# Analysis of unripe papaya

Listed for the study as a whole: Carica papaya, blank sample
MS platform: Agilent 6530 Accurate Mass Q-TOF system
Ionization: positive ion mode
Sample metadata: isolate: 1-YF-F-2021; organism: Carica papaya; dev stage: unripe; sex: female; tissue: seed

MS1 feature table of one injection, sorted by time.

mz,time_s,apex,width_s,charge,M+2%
261.108,2124,1.8e3,10,-,-
405.290,2124,1.3e3,5,-,-
529.416,2124,1.3e3,7,-,-
421.319,2124,2.8e3,28,-,-
350.321,2124,1.6e3,8,-,-
130.050,2125,1.7e3,16,-,-
244.189,2125,1.3e3,7,-,-
127.109,2125,1.2e3,6,-,-
350.324,2126,1.3e3,1,-,-
419.469,2127,1.8e3,2,-,-
228.194,2128,2.4e3,8,-,-
493.347,2128,2.9e3,10,-,-
546.485,2129,1.3e3,6,-,-
477.363,2129,2.0e3,23,-,-
403.233,2129,1.3e3,2,-,-
392.286,2130,1.4e3,13,-,-
420.209,2130,1.4e3,2,-,-
328.255,2130,1.2e3,2,-,-
321.202,2130,2.6e3,2,1,-
663.451,2131,1.4e3,19,-,-
420.214,2131,1.2e3,7,-,-
193.142,2131,1.4e3,8,-,-
321.208,2131,3.2e3,2,-,-
509.321,2132,2.8e3,27,-,-
760.591,2132,1.6e3,2,-,-
403.236,2132,1.5e3,2,-,-
493.353,2132,2.7e3,2,-,-
452.326,2132,1.7e3,2,-,-
427.372,2132,1.6e3,4,-,-
205.085,2132,1.2e3,19,-,-
312.366,2132,1.8e3,2,-,-
328.255,2132,1.4e3,14,-,-
668.617,2133,1.5e3,7,-,-
516.420,2133,1.3e3,17,-,-
228.196,2133,2.7e3,4,-,-
261.113,2133,1.4e3,2,-,-
244.190,2133,1.3e3,3,-,-
321.203,2133,2.4e3,2,-,-
311.163,2134,3.8e3,5,-,-
503.409,2134,2.1e3,7,-,-
457.276,2134,1.6e3,11,-,-
405.292,2134,1.3e3,4,-,-
546.484,2134,1.3e3,3,-,-
171.147,2135,3.1e3,13,-,-
449.330,2135,1.2e3,3,-,-
493.347,2135,3.1e3,20,-,-
226.178,2136,1.3e3,6,-,-
626.494,2137,1.8e3,41,-,-
450.353,2137,2.3e3,11,-,-
341.394,2137,1.9e3,14,-,-
130.049,2137,1.5e3,5,-,-
452.327,2138,1.7e3,2,-,-
205.083,2139,1.4e3,12,-,-
403.230,2140,2.0e3,35,-,-
226.179,2140,1.4e3,7,-,-
405.298,2140,1.3e3,8,-,-
115.082,2140,1.3e3,3,-,-
522.592,2140,1.4e3,27,-,-
503.411,2141,1.5e3,1,-,-
452.328,2141,1.7e3,2,-,-
230.245,2141,1.4e3,9,-,-
503.408,2141,1.2e3,6,-,-
172.100,2142,2.2e3,3,-,-
312.359,2142,2.1e3,30,-,-
668.611,2142,2.1e3,20,1,-
441.300,2142,2.1e3,24,-,-
516.421,2142,1.3e3,8,-,-
626.488,2142,1.9e3,2,-,-
490.396,2143,3.3e3,38,-,-
331.281,2143,1.7e3,6,-,-
392.284,2143,1.6e3,12,1,-
414.425,2143,1.2e3,5,-,-
155.147,2143,1.3e3,2,-,-
193.142,2143,1.3e3,6,-,-
244.188,2144,1.3e3,11,-,-
414.430,2144,1.4e3,3,-,-
371.433,2145,2.1e3,1,-,-
172.129,2145,1.4e3,3,-,-
456.279,2146,1.2e3,2,-,-
371.430,2146,1.8e3,3,-,-
450.349,2146,1.3e3,2,-,-
172.133,2146,1.4e3,2,-,-
133.064,2147,1.5e3,7,-,-
419.471,2147,3.0e3,3,-,-
172.131,2147,1.6e3,3,-,-
371.434,2148,2.0e3,3,-,-
284.282,2148,1.9e3,2,-,-
133.066,2148,1.2e3,3,-,-
441.302,2149,1.9e3,8,-,-
371.429,2149,1.5e3,3,-,-
172.095,2150,1.7e3,5,-,-
488.563,2150,1.9e3,5,-,-
457.274,2150,1.2e3,8,-,-
493.350,2150,2.0e3,11,-,-
452.319,2151,1.5e3,1,-,-
509.321,2151,1.9e3,9,-,-
450.354,2152,1.5e3,6,-,-
529.413,2152,1.4e3,6,-,-
275.162,2152,2.0e3,19,-,-
444.391,2154,1.3e3,6,-,-
172.100,2154,2.3e3,1,-,-
278.209,2154,2.8e3,6,-,-
668.611,2154,1.3e3,11,-,-
529.418,2155,1.2e3,4,-,-
275.161,2155,2.2e3,7,-,-
698.583,2155,1.3e3,8,1,-
786.596,2155,1.5e3,37,1,-
760.576,2156,2.9e3,8,1,-
226.177,2156,2.2e3,4,-,-
392.285,2156,2.0e3,8,-,-
338.266,2156,1.5e3,4,-,-
427.370,2156,2.2e3,19,1,-
628.373,2156,1.6e3,8,-,-
230.245,2156,1.4e3,46,-,-
516.419,2156,1.3e3,13,-,-
180.071,2156,1.2e3,2,-,-
112.038,2156,1.2e3,6,-,-
130.049,2157,2.3e3,21,-,-
477.364,2157,1.8e3,20,-,-
444.385,2157,1.7e3,7,-,-
540.442,2157,1.2e3,8,-,-
493.345,2158,1.7e3,3,-,-
441.303,2158,1.6e3,1,-,-
244.189,2158,1.5e3,18,-,-
127.146,2158,1.5e3,22,-,-
172.096,2158,2.6e3,5,-,-
127.108,2158,1.2e3,7,-,-
172.099,2159,2.1e3,3,-,-
334.292,2159,1.2e3,9,-,-
317.266,2160,1.7e3,8,-,-
405.300,2160,1.3e3,2,-,-
716.543,2160,1.2e3,11,-,-
496.418,2161,1.4e3,3,-,-
155.151,2161,1.3e3,15,-,-
122.094,2161,1.2e3,3,-,-
172.095,2162,2.3e3,2,-,-
604.408,2162,1.2e3,3,-,-
103.955,2163,1.3e3,43,-,-
427.370,2163,2.0e3,4,1,-
158.080,2163,1.2e3,16,-,-
450.352,2163,1.8e3,40,-,-
405.292,2163,1.3e3,8,2,-
440.353,2163,1.2e3,15,-,-
452.319,2163,1.7e3,3,-,-
441.308,2163,1.5e3,5,-,-
312.357,2163,1.4e3,1,-,-
457.275,2163,1.2e3,11,-,-
261.112,2164,1.4e3,6,-,-
441.305,2166,1.3e3,2,-,-
540.437,2166,1.3e3,1,-,-
115.083,2167,1.7e3,15,-,-
312.359,2167,1.7e3,10,-,-
628.372,2167,1.3e3,7,-,-
270.277,2168,1.8e3,7,-,-
193.142,2168,1.2e3,10,-,-
172.095,2168,2.0e3,3,-,-
419.470,2168,1.6e3,2,-,-
205.084,2168,1.4e3,12,-,-
540.440,2168,1.2e3,6,-,-
172.097,2169,2.2e3,19,-,-
528.408,2169,1.3e3,2,-,-
405.288,2169,1.2e3,4,-,-
240.129,2169,1.2e3,2,-,-
427.365,2169,2.2e3,1,-,-
117.092,2169,1.2e3,22,-,-
672.520,2169,2.0e3,4,-,-
452.318,2169,1.8e3,2,-,-
740.630,2170,1.3e3,37,-,-
368.574,2171,2.6e3,2,-,-
496.415,2171,1.9e3,15,-,-
226.181,2171,1.5e3,2,-,-
115.082,2171,1.3e3,4,-,-
616.460,2171,1.2e3,16,-,-
672.527,2171,1.2e3,3,-,-
496.421,2172,1.5e3,2,-,-
452.383,2172,2.3e3,2,-,-
427.373,2172,1.9e3,3,1,-
144.980,2172,1.5e3,8,-,-
405.296,2173,1.4e3,5,-,-
240.130,2173,1.2e3,14,-,-
130.051,2173,1.8e3,6,-,-
327.251,2173,1.4e3,3,-,-
368.574,2174,2.2e3,2,-,-
421.316,2174,2.1e3,5,-,-
427.310,2174,1.2e3,3,-,-
628.374,2174,1.4e3,7,-,-
628.492,2175,2.1e3,10,-,-
151.096,2175,1.4e3,15,-,-
493.354,2175,1.4e3,5,-,-
427.366,2175,2.1e3,2,-,-
336.318,2175,1.7e3,7,-,-
354.334,2176,2.9e3,10,-,-
452.383,2176,3.1e3,3,1,-
364.338,2176,2.8e3,18,-,-
392.286,2177,2.2e3,25,-,-
412.386,2177,1.4e3,3,-,-
399.234,2178,2.1e3,37,-,-
312.358,2178,1.9e3,13,-,-
403.230,2178,1.5e3,29,-,-
405.282,2178,1.3e3,2,-,-
496.421,2178,1.3e3,3,-,-
444.386,2178,1.3e3,4,-,-
638.601,2179,2.3e3,15,-,-
368.573,2179,2.0e3,5,-,-
193.143,2179,1.5e3,11,-,-
684.197,2179,1.7e3,7,-,-
336.317,2179,1.4e3,7,-,-
205.083,2179,1.4e3,4,-,-
304.295,2179,1.3e3,18,-,-
493.358,2179,1.2e3,2,1,-
341.394,2179,1.2e3,16,-,-
704.509,2180,1.3e3,26,-,-
427.368,2180,2.2e3,2,-,-
399.232,2180,2.1e3,2,-,-
285.219,2180,1.3e3,6,-,-
107.070,2180,1.7e3,18,-,-
528.403,2180,1.4e3,5,1,-
389.266,2181,1.3e3,6,-,-
421.318,2181,2.2e3,11,-,-
452.368,2182,2.9e3,2,-,-
449.329,2182,1.4e3,14,-,-
408.364,2182,2.8e3,19,-,-
584.469,2182,2.2e3,8,-,-
427.309,2182,1.3e3,2,-,-
477.364,2182,1.2e3,9,-,-
117.091,2183,1.2e3,16,-,-
493.351,2183,1.3e3,4,-,-
616.463,2183,1.2e3,8,-,-
144.981,2183,1.2e3,5,-,-
158.081,2184,1.2e3,16,-,-
405.297,2184,1.3e3,12,-,-
502.402,2185,1.2e3,11,-,-
368.574,2185,1.4e3,3,-,-
291.194,2185,2.2e3,8,-,-
540.443,2186,2.8e3,8,-,-
726.614,2186,1.3e3,19,-,-
392.287,2187,2.1e3,19,-,-
555.171,2189,2.5e3,5,-,-
372.099,2189,1.9e3,4,-,-
556.170,2189,1.8e3,5,-,-
421.322,2189,1.5e3,2,-,-
312.360,2189,1.3e3,3,-,-
628.371,2189,1.6e3,6,-,-
427.370,2190,2.2e3,10,-,-
205.084,2190,1.2e3,13,-,-
312.359,2192,1.4e3,38,-,-
433.322,2192,1.4e3,5,-,-
449.328,2192,1.9e3,8,-,-
396.330,2192,1.3e3,8,-,-
497.418,2192,1.2e3,8,-,-
327.251,2193,1.2e3,5,-,-
496.416,2194,3.4e3,7,-,-
256.229,2194,1.2e3,3,-,-
254.209,2194,3.3e3,6,-,-
616.458,2194,1.3e3,5,-,-
172.096,2195,2.3e3,16,-,-
686.195,2195,1.5e3,9,-,-
370.425,2195,1.4e3,4,-,-
435.343,2195,3.2e3,15,-,-
115.084,2195,2.0e3,18,-,-
163.134,2196,3.2e3,1,-,-
433.329,2196,1.2e3,7,-,-
436.347,2196,1.2e3,13,-,-
245.192,2198,3.0e3,7,-,-
431.377,2198,2.8e3,7,-,-
155.149,2198,1.3e3,11,-,-
427.373,2198,1.9e3,5,-,-
170.152,2198,1.6e3,6,-,-
772.637,2198,1.5e3,4,-,-
211.168,2198,1.3e3,5,-,-
352.312,2198,1.2e3,4,-,-
224.164,2199,3.2e3,6,-,-
430.361,2199,2.9e3,7,-,-
771.638,2199,2.6e3,4,-,-
210.164,2199,1.6e3,7,-,-
199.184,2199,1.6e3,5,-,-
446.377,2199,1.3e3,3,-,-
267.203,2199,1.2e3,6,-,-
484.379,2199,1.2e3,39,-,-
418.367,2199,3.7e3,7,-,-
242.174,2199,3.5e3,6,-,-
453.376,2199,3.0e3,4,1,-
285.215,2199,1.4e3,3,-,-
368.313,2200,3.6e3,6,-,-
163.137,2200,3.3e3,7,-,-
377.226,2200,2.6e3,4,1,-
274.162,2200,1.3e3,5,-,-
181.156,2200,1.4e3,6,-,-
440.355,2200,1.2e3,11,-,-
427.362,2200,1.7e3,2,-,-
175.145,2200,1.3e3,7,-,-
193.152,2200,1.9e3,6,-,-
101.071,2201,2.0e3,8,-,-
449.324,2201,1.2e3,2,-,-
409.365,2202,1.4e3,4,-,-
760.573,2202,1.2e3,16,-,-
704.511,2203,1.2e3,21,-,-
282.219,2203,1.4e3,5,-,-
158.080,2203,1.2e3,5,-,-
365.340,2204,1.2e3,8,-,-
421.318,2204,1.9e3,27,-,-
275.162,2205,1.4e3,7,-,-
163.131,2205,2.9e3,10,-,-
427.374,2205,2.0e3,2,-,-
347.312,2205,1.9e3,7,-,-
419.469,2206,1.4e3,1,-,-
117.091,2207,1.3e3,13,-,-
445.383,2208,1.2e3,4,-,-
452.369,2208,3.4e3,10,-,-
419.470,2208,1.5e3,2,-,-
320.312,2208,1.4e3,6,-,-
427.370,2208,2.4e3,6,-,-
172.096,2209,2.0e3,4,-,-
193.144,2209,1.2e3,2,-,-
291.194,2210,2.1e3,14,-,-
687.196,2210,1.4e3,11,-,-
272.220,2210,3.6e3,5,-,-
435.341,2210,2.5e3,8,-,-
303.285,2210,1.4e3,7,-,-
403.226,2210,1.3e3,2,-,-
273.224,2210,1.2e3,4,-,-
346.291,2211,1.6e3,6,-,-
726.615,2211,1.3e3,29,-,-
405.298,2212,1.3e3,8,-,-
490.410,2212,1.2e3,1,-,-
172.098,2212,1.7e3,5,-,-
466.387,2213,1.2e3,2,-,-
489.393,2213,1.6e3,5,-,-
163.137,2214,2.9e3,2,-,-
408.357,2215,1.5e3,3,-,-
449.330,2215,1.2e3,3,-,-
399.230,2216,1.5e3,3,-,-
405.294,2216,1.2e3,3,-,-
446.381,2216,1.3e3,7,-,-
370.427,2216,1.2e3,13,-,-
163.141,2217,3.3e3,5,1,-
242.176,2217,2.1e3,3,-,-
170.152,2217,1.3e3,5,-,-
486.386,2217,3.8e3,9,-,-
214.178,2217,3.6e3,8,-,-
181.157,2217,2.6e3,7,-,-
431.377,2217,2.7e3,8,1,-
175.145,2217,2.6e3,6,-,-
368.313,2217,2.5e3,8,-,-
123.114,2217,1.2e3,5,-,-
430.359,2218,2.5e3,7,-,-
224.164,2218,2.2e3,8,-,-
340.318,2218,2.0e3,6,-,-
408.355,2218,1.7e3,2,-,-
59.060,2218,3.2e3,7,-,-
418.366,2218,3.2e3,7,-,-
242.173,2218,2.7e3,5,-,-
210.164,2218,1.2e3,4,-,-
173.130,2218,3.1e3,6,1,-
427.365,2218,1.8e3,1,-,-
230.243,2218,1.6e3,17,-,-
369.322,2218,1.3e3,8,-,-
629.380,2218,1.2e3,2,-,-
101.070,2218,2.2e3,8,-,-
487.389,2218,1.3e3,9,-,-
425.282,2218,1.2e3,4,-,-
408.310,2219,3.7e3,4,-,-
211.167,2219,3.3e3,7,-,-
399.232,2219,1.6e3,18,-,-
403.229,2219,1.2e3,17,-,-
629.383,2222,1.4e3,2,-,-
163.136,2222,3.1e3,3,-,-
191.140,2222,1.6e3,2,-,-
230.244,2223,1.3e3,21,-,-
758.217,2223,1.5e3,10,-,-
490.413,2223,1.2e3,15,-,-
544.381,2223,1.2e3,8,-,-
405.298,2225,1.2e3,10,-,-
163.129,2226,2.5e3,2,-,-
452.362,2226,1.7e3,3,-,-
227.181,2227,1.7e3,3,-,-
684.574,2227,1.4e3,4,-,-
182.188,2227,1.2e3,4,-,-
850.243,2227,2.4e3,16,-,-
616.462,2227,1.5e3,30,-,-
823.504,2228,1.7e3,33,-,-
130.050,2228,1.6e3,18,-,-
486.387,2228,1.3e3,9,-,-
851.244,2228,2.2e3,13,1,-
291.192,2228,1.9e3,16,-,-
712.601,2228,1.5e3,9,-,-
417.358,2229,2.0e3,9,-,-
740.631,2229,1.9e3,107,-,-
663.452,2229,1.3e3,40,-,-
440.355,2229,1.2e3,6,-,-
427.370,2229,2.8e3,16,-,-
227.179,2229,2.1e3,9,-,-
698.583,2229,1.7e3,17,1,58
414.354,2229,1.4e3,6,-,-
392.285,2229,2.8e3,49,-,-
489.393,2229,1.9e3,26,1,-
823.505,2229,1.7e3,8,-,-
684.570,2230,1.5e3,4,-,-
405.298,2230,1.5e3,18,-,-
172.096,2231,2.6e3,21,-,-
